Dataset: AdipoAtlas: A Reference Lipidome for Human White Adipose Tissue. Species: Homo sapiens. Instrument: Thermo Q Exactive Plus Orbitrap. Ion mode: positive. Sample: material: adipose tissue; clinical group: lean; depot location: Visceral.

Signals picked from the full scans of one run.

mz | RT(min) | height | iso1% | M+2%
185.059 | 4.34 | 5.7e5 | - | -
807.602 | 4.34 | 4.1e5 | 38 | -
382.229 | 4.34 | 2.5e5 | - | -
370.736 | 4.35 | 1.4e6 | - | -
740.464 | 4.35 | 1.1e6 | 44 | 11
405.214 | 4.35 | 5.2e5 | 28 | -
228.269 | 4.35 | 3.7e5 | - | -
400.379 | 4.36 | 2.3e6 | 24 | -
153.114 | 4.36 | 1.5e6 | - | -
151.098 | 4.36 | 1.5e6 | - | -
163.098 | 4.36 | 1.0e6 | - | -
165.114 | 4.36 | 9.2e5 | - | -
412.746 | 4.36 | 8.5e5 | - | -
178.109 | 4.36 | 7.2e5 | - | -
192.125 | 4.36 | 5.9e5 | - | -
176.093 | 4.36 | 5.0e5 | - | -
167.129 | 4.36 | 4.9e5 | - | -
190.109 | 4.36 | 4.3e5 | - | -
180.125 | 4.36 | 4.2e5 | - | -
424.239 | 4.36 | 3.8e5 | - | -
194.140 | 4.36 | 3.7e5 | - | -
167.093 | 4.36 | 3.2e5 | - | -
738.492 | 4.36 | 2.9e5 | 68 | -
155.129 | 4.36 | 2.4e5 | - | -
176.983 | 4.37 | 9.8e5 | - | -
214.095 | 4.37 | 4.2e5 | - | -
214.253 | 4.38 | 2.3e5 | - | -
413.248 | 4.39 | 3.8e5 | - | -
661.425 | 4.39 | 2.8e5 | - | -
398.363 | 4.40 | 3.2e5 | 29 | -
313.322 | 4.40 | 2.7e5 | - | -
659.118 | 4.40 | 2.2e5 | - | -
423.737 | 4.40 | 8.1e5 | - | -
161.968 | 4.41 | 1.1e6 | - | -
738.994 | 4.41 | 2.5e5 | - | -
545.330 | 4.42 | 6.4e5 | 33 | -
386.239 | 4.42 | 5.6e5 | - | -
238.217 | 4.42 | 4.0e5 | - | -
198.998 | 4.42 | 3.0e5 | - | -
465.286 | 4.43 | 2.8e5 | - | -
163.967 | 4.44 | 2.6e5 | - | -
372.348 | 4.45 | 2.0e6 | 25 | -
167.049 | 4.46 | 7.0e5 | - | -
368.720 | 4.46 | 2.9e5 | - | -
201.002 | 4.46 | 2.7e5 | - | -
725.485 | 4.46 | 6.4e5 | - | -
811.633 | 4.46 | 2.6e5 | 62 | -
204.196 | 4.47 | 2.2e6 | 17 | -
377.233 | 4.47 | 1.4e6 | 34 | -
223.097 | 4.47 | 4.1e5 | - | -
279.932 | 4.47 | 2.9e5 | - | -
386.740 | 4.47 | 2.1e5 | - | -
217.050 | 4.48 | 1.9e6 | - | -
162.969 | 4.48 | 1.3e6 | - | -
510.302 | 4.48 | 3.6e5 | - | -
712.472 | 4.49 | 4.8e5 | - | -
315.964 | 4.50 | 6.8e5 | - | -
367.275 | 4.50 | 3.4e5 | - | -
700.433 | 4.50 | 3.0e5 | - | -
240.066 | 4.50 | 2.3e5 | - | -
202.994 | 4.51 | 2.3e6 | - | -
430.389 | 4.51 | 1.6e6 | 29 | -
153.114 | 4.51 | 1.1e6 | - | -
165.114 | 4.51 | 6.7e5 | - | -
205.994 | 4.51 | 5.0e5 | - | -
178.109 | 4.51 | 4.7e5 | - | -
167.129 | 4.51 | 3.6e5 | - | -
194.140 | 4.51 | 3.3e5 | - | -
185.022 | 4.51 | 3.0e5 | - | -
155.129 | 4.51 | 2.8e5 | - | -
783.601 | 4.51 | 2.8e5 | 39 | -
180.125 | 4.51 | 2.6e5 | - | -
356.991 | 4.51 | 2.3e5 | - | -
748.501 | 4.51 | 2.2e5 | - | -
649.441 | 4.53 | 3.2e5 | 70 | -
184.062 | 4.53 | 5.1e5 | - | -
163.969 | 4.53 | 3.2e5 | - | -
697.955 | 4.54 | 2.5e6 | - | -
201.976 | 4.54 | 3.8e5 | - | -
711.469 | 4.55 | 1.3e6 | - | -
428.374 | 4.55 | 2.9e5 | - | -
649.106 | 4.55 | 2.8e5 | - | -
702.409 | 4.55 | 2.2e5 | - | -
153.114 | 4.56 | 9.3e5 | - | -
214.095 | 4.56 | 3.1e5 | - | -
207.186 | 4.57 | 5.9e5 | 15 | -
760.506 | 4.57 | 3.0e5 | - | -
285.290 | 4.58 | 9.3e5 | 23 | -
711.971 | 4.59 | 1.0e6 | - | -
193.135 | 4.59 | 2.5e5 | - | -
198.998 | 4.59 | 2.2e5 | - | -
203.070 | 4.59 | 3.5e5 | - | -
761.511 | 4.59 | 2.3e5 | - | -
402.358 | 4.60 | 1.7e6 | 25 | -
408.252 | 4.60 | 1.0e6 | 41 | -
164.967 | 4.60 | 6.0e5 | - | -
399.739 | 4.60 | 4.1e5 | - | -
200.043 | 4.61 | 5.5e5 | - | -
205.039 | 4.61 | 3.2e5 | - | -
177.981 | 4.62 | 2.1e6 | - | -
160.971 | 4.62 | 3.9e5 | - | -
640.464 | 4.62 | 2.6e5 | 31 | -
184.065 | 4.63 | 2.5e5 | - | -
160.974 | 4.64 | 3.7e5 | - | -
153.114 | 4.65 | 6.0e5 | - | -
165.966 | 4.65 | 2.6e5 | - | -
331.137 | 4.66 | 2.5e5 | - | -
316.962 | 4.66 | 2.4e5 | - | -
320.958 | 4.67 | 9.1e5 | - | -
166.052 | 4.67 | 5.8e5 | - | -
326.181 | 4.67 | 5.0e5 | 15 | -
184.003 | 4.67 | 4.4e5 | - | -
166.054 | 4.67 | 3.1e5 | - | -
172.206 | 4.67 | 2.3e5 | - | -
203.996 | 4.68 | 1.0e6 | - | -
204.994 | 4.68 | 6.2e5 | - | -
228.069 | 4.69 | 5.8e5 | - | -
201.072 | 4.70 | 2.1e6 | 14 | -
282.191 | 4.70 | 6.2e5 | 15 | -
159.016 | 4.70 | 6.1e5 | - | -
297.942 | 4.70 | 4.1e5 | - | -
158.997 | 4.70 | 2.2e5 | - | -
214.085 | 4.72 | 3.5e5 | - | -
217.012 | 4.72 | 2.6e5 | - | -
698.457 | 4.73 | 1.1e6 | - | -
215.089 | 4.73 | 6.1e5 | - | -
179.978 | 4.73 | 3.9e5 | - | -
193.005 | 4.73 | 2.3e5 | - | -
198.997 | 4.73 | 2.2e5 | - | -
217.050 | 4.74 | 2.0e6 | - | -
612.432 | 4.74 | 6.2e5 | 37 | -
274.975 | 4.74 | 4.0e5 | - | -
218.010 | 4.74 | 4.0e5 | - | -
163.098 | 4.74 | 3.7e5 | - | -
699.931 | 4.74 | 3.5e5 | - | -
202.014 | 4.75 | 4.6e5 | - | -
160.987 | 4.75 | 3.2e5 | - | -
322.957 | 4.77 | 4.6e5 | - | -
174.957 | 4.78 | 3.1e5 | - | -
198.997 | 4.78 | 2.9e5 | - | -
353.084 | 4.78 | 2.4e5 | - | -
218.975 | 4.78 | 2.2e5 | - | -
153.114 | 4.79 | 9.1e5 | - | -
151.098 | 4.79 | 9.0e5 | - | -
165.114 | 4.79 | 4.8e5 | - | -
178.109 | 4.79 | 3.7e5 | - | -
167.129 | 4.79 | 3.0e5 | - | -
317.960 | 4.79 | 2.8e5 | - | -
176.093 | 4.79 | 2.7e5 | - | -
455.260 | 4.80 | 1.5e6 | 22 | -
193.986 | 4.80 | 1.2e6 | - | -
515.293 | 4.80 | 7.7e5 | - | -
537.275 | 4.80 | 6.0e5 | - | -
747.498 | 4.80 | 5.0e5 | - | -
784.490 | 4.80 | 4.8e5 | 39 | -
300.024 | 4.80 | 4.1e5 | - | -
162.006 | 4.80 | 3.4e5 | - | -
446.252 | 4.80 | 3.4e5 | 29 | -
663.781 | 4.80 | 2.5e5 | - | -
214.095 | 4.81 | 4.4e5 | - | -
392.749 | 4.82 | 6.9e5 | 42 | -
444.276 | 4.83 | 1.1e6 | - | -
403.740 | 4.83 | 5.6e5 | 35 | -
200.023 | 4.83 | 4.6e5 | - | -
402.265 | 4.84 | 7.3e5 | - | -
445.751 | 4.84 | 6.7e5 | - | -
698.958 | 4.84 | 4.0e5 | - | -
361.245 | 4.85 | 1.3e6 | - | -
734.485 | 4.85 | 4.8e5 | - | -
747.999 | 4.85 | 4.0e5 | - | -
868.512 | 4.85 | 3.6e5 | - | -
316.002 | 4.85 | 3.4e5 | - | -
434.760 | 4.86 | 4.3e5 | 55 | -
245.188 | 4.86 | 4.3e5 | - | -
192.125 | 4.86 | 3.4e5 | - | -
444.777 | 4.87 | 2.9e5 | - | -
584.401 | 4.89 | 2.1e6 | 30 | -
302.196 | 4.89 | 9.9e5 | 19 | -
589.356 | 4.89 | 3.4e5 | 36 | -
362.248 | 4.89 | 3.1e5 | - | -
761.007 | 4.89 | 3.0e5 | - | -
297.991 | 4.90 | 8.7e5 | - | -
173.140 | 4.90 | 2.9e5 | - | -
155.154 | 4.91 | 1.3e6 | 10 | -
733.984 | 4.91 | 1.0e6 | - | -
721.944 | 4.91 | 3.7e5 | - | -
199.006 | 4.92 | 2.9e5 | - | -
163.098 | 4.94 | 1.4e6 | - | -
733.482 | 4.94 | 1.2e6 | - | -
214.095 | 4.94 | 3.8e5 | - | -
190.109 | 4.94 | 3.2e5 | - | -
683.438 | 4.94 | 2.8e5 | - | -
165.077 | 4.94 | 2.6e5 | - | -
161.082 | 4.94 | 2.4e5 | - | -
399.247 | 4.97 | 1.4e6 | 43 | -
333.214 | 4.97 | 6.2e5 | - | -
214.084 | 4.99 | 4.8e5 | - | -
191.980 | 4.99 | 2.6e5 | - | -
430.265 | 5.00 | 1.4e6 | - | -
176.989 | 5.00 | 2.6e5 | - | -
153.114 | 5.01 | 5.1e5 | - | -
151.098 | 5.03 | 4.9e5 | - | -
165.114 | 5.03 | 2.7e5 | - | -
719.968 | 5.04 | 2.4e6 | 49 | -
282.014 | 5.04 | 4.2e5 | - | -
214.095 | 5.05 | 4.0e5 | - | -
256.965 | 5.06 | 5.3e5 | - | -
532.315 | 5.06 | 3.2e5 | - | -
210.029 | 5.06 | 3.0e5 | - | -
722.446 | 5.07 | 2.6e5 | - | -
176.023 | 5.08 | 2.6e6 | - | -
783.020 | 5.09 | 2.5e5 | - | -
151.098 | 5.10 | 4.1e5 | - | -
153.114 | 5.10 | 4.1e5 | - | -
175.976 | 5.10 | 2.4e5 | - | -
214.085 | 5.13 | 5.7e5 | - | -
215.096 | 5.13 | 2.3e5 | - | -
217.050 | 5.14 | 1.9e6 | - | -
724.422 | 5.17 | 2.7e5 | - | -
656.458 | 5.17 | 3.8e5 | 28 | -
649.441 | 5.17 | 3.4e5 | - | -
430.767 | 5.18 | 7.0e5 | - | -
199.189 | 5.20 | 9.3e5 | - | -
214.084 | 5.20 | 4.6e5 | - | -
769.511 | 5.21 | 4.6e5 | 50 | -
755.495 | 5.23 | 1.0e6 | 86 | -
298.150 | 5.23 | 9.1e5 | 14 | -
421.752 | 5.23 | 4.6e5 | - | -
770.013 | 5.23 | 3.9e5 | 60 | -
425.753 | 5.23 | 3.6e5 | 42 | -
743.958 | 5.23 | 3.2e5 | - | -
782.519 | 5.23 | 3.0e5 | 58 | -
705.451 | 5.23 | 2.3e5 | - | -
236.986 | 5.23 | 2.2e5 | - | -
214.085 | 5.24 | 4.1e5 | - | -
303.105 | 5.25 | 4.9e5 | - | -
201.002 | 5.25 | 2.3e5 | - | -
321.290 | 5.26 | 7.6e5 | - | -
222.055 | 5.26 | 3.8e5 | - | -
323.040 | 5.26 | 2.5e5 | - | -
153.114 | 5.28 | 4.5e5 | - | -
214.095 | 5.29 | 3.6e5 | - | -
414.762 | 5.29 | 2.8e5 | - | -
176.023 | 5.29 | 2.4e6 | - | -
742.483 | 5.29 | 1.0e6 | - | -
581.301 | 5.29 | 3.0e5 | 28 | -
828.517 | 5.29 | 2.4e5 | - | -
499.287 | 5.30 | 9.6e5 | - | -
628.427 | 5.30 | 9.4e5 | - | -
467.764 | 5.30 | 4.9e5 | 18 | -
466.289 | 5.33 | 7.7e5 | 28 | -
559.319 | 5.33 | 4.2e5 | 26 | -
629.431 | 5.33 | 3.0e5 | 27 | -
468.266 | 5.33 | 2.6e5 | 34 | -
452.780 | 5.34 | 8.0e5 | - | -
214.085 | 5.35 | 3.8e5 | - | -
453.281 | 5.38 | 2.7e5 | - | -
427.390 | 5.39 | 7.3e5 | 29 | -
421.260 | 5.40 | 9.4e5 | 37 | -
214.095 | 5.40 | 3.6e5 | - | -
151.098 | 5.41 | 9.2e5 | - | -
153.114 | 5.41 | 8.3e5 | - | -
165.114 | 5.41 | 6.6e5 | - | -
163.098 | 5.41 | 6.2e5 | - | -
178.109 | 5.41 | 4.4e5 | - | -
192.125 | 5.41 | 3.1e5 | - | -
190.109 | 5.41 | 2.9e5 | - | -
177.114 | 5.41 | 2.5e5 | - | -
167.129 | 5.41 | 2.4e5 | - | -
194.140 | 5.41 | 2.2e5 | - | -
223.097 | 5.42 | 4.5e5 | - | -
170.027 | 5.42 | 2.1e5 | - | -
443.765 | 5.43 | 3.9e5 | - | -
756.498 | 5.44 | 4.2e5 | - | -
240.110 | 5.45 | 4.6e5 | - | -
193.002 | 5.46 | 2.5e5 | - | -
178.134 | 5.48 | 1.8e6 | 12 | 7
261.088 | 5.48 | 4.3e5 | - | -
241.102 | 5.49 | 2.5e5 | - | -
500.666 | 5.50 | 3.5e5 | - | -
464.314 | 5.52 | 1.9e6 | 25 | -
156.981 | 5.53 | 2.4e5 | - | -
176.023 | 5.54 | 2.2e6 | - | -
399.358 | 5.54 | 1.1e6 | 27 | -
151.098 | 5.54 | 4.7e5 | - | -
153.114 | 5.54 | 4.4e5 | - | -
452.278 | 5.55 | 1.7e6 | - | -
267.171 | 5.55 | 5.5e5 | 20 | -
452.314 | 5.55 | 4.6e5 | - | -
661.528 | 5.55 | 4.0e5 | 44 | -
500.331 | 5.55 | 3.9e5 | - | -
804.532 | 5.55 | 3.1e5 | 47 | -
554.328 | 5.56 | 2.9e5 | 67 | -
214.085 | 5.57 | 3.9e5 | - | -
460.280 | 5.57 | 3.0e5 | - | -
303.105 | 5.58 | 1.3e6 | 15 | -
298.150 | 5.59 | 1.9e6 | 14 | -
519.043 | 5.59 | 2.4e5 | 80 | -
805.034 | 5.59 | 2.2e5 | - | -
741.981 | 5.60 | 2.1e6 | 19 | -
746.435 | 5.60 | 2.1e5 | 44 | -
158.154 | 5.61 | 1.7e6 | 11 | -
700.485 | 5.63 | 2.4e5 | 41 | -
421.260 | 5.64 | 8.3e5 | 43 | -
791.524 | 5.65 | 3.4e5 | - | -
445.289 | 5.66 | 2.6e6 | 40 | -
447.766 | 5.66 | 2.3e5 | 38 | -
371.327 | 5.67 | 2.1e6 | 25 | -
184.145 | 5.67 | 5.3e5 | 11 | -
170.129 | 5.68 | 5.2e5 | - | -
393.309 | 5.68 | 2.4e5 | - | -
176.023 | 5.69 | 2.1e6 | - | -
194.054 | 5.70 | 9.6e5 | 8 | 99
150.105 | 5.70 | 9.0e5 | - | -
526.294 | 5.71 | 3.9e5 | 32 | -
222.055 | 5.71 | 3.4e5 | - | -
744.459 | 5.71 | 2.6e5 | - | -
530.325 | 5.71 | 2.6e5 | 38 | -
443.273 | 5.71 | 2.2e5 | 49 | -
153.114 | 5.72 | 7.2e5 | - | -
151.098 | 5.72 | 6.6e5 | - | -
163.098 | 5.72 | 5.1e5 | - | -
178.109 | 5.72 | 3.3e5 | - | -
576.341 | 5.72 | 2.8e5 | - | -
528.309 | 5.72 | 2.4e5 | - | -
202.180 | 5.74 | 3.7e5 | - | -
524.351 | 5.74 | 3.3e5 | - | -
165.114 | 5.74 | 3.7e5 | - | -
792.026 | 5.75 | 3.2e5 | - | -
672.453 | 5.76 | 7.2e5 | 49 | -
317.259 | 5.76 | 3.1e5 | - | -
764.997 | 5.78 | 3.6e5 | - | -
504.308 | 5.78 | 3.2e5 | - | -
764.496 | 5.79 | 8.8e5 | - | -
747.498 | 5.79 | 2.4e5 | - | -
482.325 | 5.80 | 1.3e6 | 27 | -
224.128 | 5.80 | 8.3e5 | 14 | -
524.685 | 5.80 | 2.8e5 | - | -
763.493 | 5.81 | 2.2e6 | 79 | -
509.335 | 5.81 | 3.6e5 | 26 | -
539.360 | 5.81 | 3.1e5 | - | -
480.309 | 5.82 | 1.6e6 | 30 | -
217.050 | 5.82 | 1.4e6 | - | -
214.095 | 5.82 | 4.7e5 | - | -
753.614 | 5.83 | 6.6e5 | 55 | 14
486.347 | 5.83 | 2.9e5 | - | -
515.676 | 5.83 | 2.5e5 | - | -
265.211 | 5.83 | 2.5e5 | - | -
365.278 | 5.84 | 8.0e5 | 21 | -
240.232 | 5.84 | 2.7e5 | - | -
778.512 | 5.85 | 3.9e5 | - | -
813.537 | 5.85 | 3.0e5 | 77 | -
262.060 | 5.86 | 6.4e5 | - | -
214.085 | 5.86 | 4.6e5 | - | -
203.023 | 5.86 | 3.2e5 | - | -
203.032 | 5.87 | 6.0e5 | - | -
210.134 | 5.87 | 3.6e5 | - | -
209.040 | 5.87 | 4.6e5 | - | -
285.026 | 5.87 | 3.1e5 | - | -
478.293 | 5.88 | 2.3e6 | 22 | 3
777.508 | 5.88 | 9.1e5 | 85 | -
515.341 | 5.88 | 6.1e5 | - | -
800.023 | 5.88 | 5.0e5 | - | -
475.294 | 5.88 | 3.4e5 | - | -
539.026 | 5.89 | 3.9e5 | - | -
539.695 | 5.89 | 2.2e5 | - | -
548.704 | 5.89 | 2.2e5 | - | -
214.095 | 5.90 | 4.2e5 | - | -
214.085 | 5.91 | 4.1e5 | - | -
465.778 | 5.91 | 2.7e5 | - | -
153.114 | 5.92 | 9.0e5 | - | -
151.098 | 5.92 | 7.3e5 | - | -
165.114 | 5.92 | 4.2e5 | - | -
163.098 | 5.92 | 3.4e5 | - | -
192.125 | 5.92 | 3.1e5 | - | -
178.109 | 5.92 | 2.8e5 | - | -
474.291 | 5.93 | 1.9e6 | 53 | -
454.293 | 5.93 | 8.9e5 | 20 | -
786.509 | 5.93 | 5.6e5 | - | -
543.313 | 5.93 | 5.3e5 | 26 | -
496.806 | 5.93 | 4.4e5 | 34 | -
769.511 | 5.93 | 2.2e5 | - | -
529.682 | 5.93 | 6.1e5 | 17 | -
214.095 | 5.94 | 3.7e5 | - | -
467.302 | 5.95 | 3.8e5 | 44 | -
785.506 | 5.96 | 1.3e6 | 89 | -
496.304 | 5.96 | 7.6e5 | - | -
799.522 | 5.96 | 6.8e5 | 35 | -
530.017 | 5.96 | 5.8e5 | 52 | -
302.197 | 5.96 | 3.9e5 | - | -
342.176 | 5.98 | 5.5e5 | - | -
765.971 | 5.98 | 4.2e5 | 101 | -
489.777 | 5.98 | 3.9e5 | 49 | -
153.064 | 5.98 | 3.1e5 | - | -
214.085 | 5.98 | 3.1e5 | - | -
531.669 | 5.98 | 2.3e5 | - | -
222.005 | 5.99 | 2.2e6 | 8 | -
198.989 | 5.99 | 1.4e6 | - | -
245.079 | 5.99 | 7.1e5 | - | -
239.978 | 5.99 | 4.1e5 | - | -
